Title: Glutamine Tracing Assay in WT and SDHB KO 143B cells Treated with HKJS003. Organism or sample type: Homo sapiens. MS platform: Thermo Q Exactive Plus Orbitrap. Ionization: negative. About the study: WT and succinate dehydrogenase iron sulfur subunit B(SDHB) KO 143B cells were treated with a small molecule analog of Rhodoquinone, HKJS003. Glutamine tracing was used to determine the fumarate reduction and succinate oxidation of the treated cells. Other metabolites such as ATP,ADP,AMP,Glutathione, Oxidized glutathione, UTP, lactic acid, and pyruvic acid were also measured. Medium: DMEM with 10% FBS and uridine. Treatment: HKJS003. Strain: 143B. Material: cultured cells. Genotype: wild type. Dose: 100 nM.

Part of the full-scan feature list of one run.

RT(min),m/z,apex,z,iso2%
16.02,190.081,5.6e4,-,-
16.02,201.041,5.4e4,-,-
16.07,149.060,5.4e4,-,-
16.07,156.894,5.2e4,-,-
16.11,118.932,5.2e4,-,-
16.14,132.031,7.3e4,-,-
16.14,171.031,5.3e4,-,-
16.16,74.992,2.3e5,-,-
16.16,169.086,8.2e4,-,-
16.16,90.922,6.4e4,-,-
16.19,190.081,6.2e4,-,-
16.21,220.084,1.1e5,-,-
16.21,106.036,8.8e4,-,-
16.21,164.057,8.2e4,-,-
16.21,88.003,7.8e4,-,-
16.21,181.072,7.3e4,-,-
16.21,162.041,6.9e4,-,-
16.21,226.110,6.7e4,-,-
16.21,223.083,6.4e4,-,-
16.21,112.998,6.3e4,-,-
16.21,204.052,6.3e4,-,-
16.21,181.051,6.1e4,-,-
16.21,76.987,6.1e4,-,-
16.21,260.079,5.7e4,-,-
16.21,131.083,5.5e4,-,-
16.23,117.020,4.1e5,-,-
16.23,187.073,8.0e4,-,-
16.23,168.077,7.5e4,-,-
16.23,201.041,6.6e4,-,-
16.23,95.060,6.5e4,-,-
16.23,165.030,5.6e4,-,-
16.23,154.025,5.3e4,-,-
16.28,219.007,5.9e4,-,-
16.28,149.060,5.2e4,-,-
16.31,197.058,9.4e4,-,-
16.31,119.043,9.3e4,-,-
16.31,239.069,9.1e4,-,-
16.31,132.031,9.1e4,-,-
16.31,106.044,8.6e4,-,-
16.31,137.071,8.3e4,-,-
16.31,216.052,8.1e4,-,-
16.31,151.070,8.0e4,-,-
16.31,106.048,7.2e4,-,-
16.31,204.077,6.5e4,-,-
16.31,139.061,6.5e4,-,-
16.31,182.964,6.4e4,-,-
16.31,226.085,6.2e4,-,-
16.31,108.027,6.0e4,-,-
16.31,107.060,5.9e4,-,-
16.33,133.065,6.2e4,-,-
16.33,219.052,5.4e4,-,-
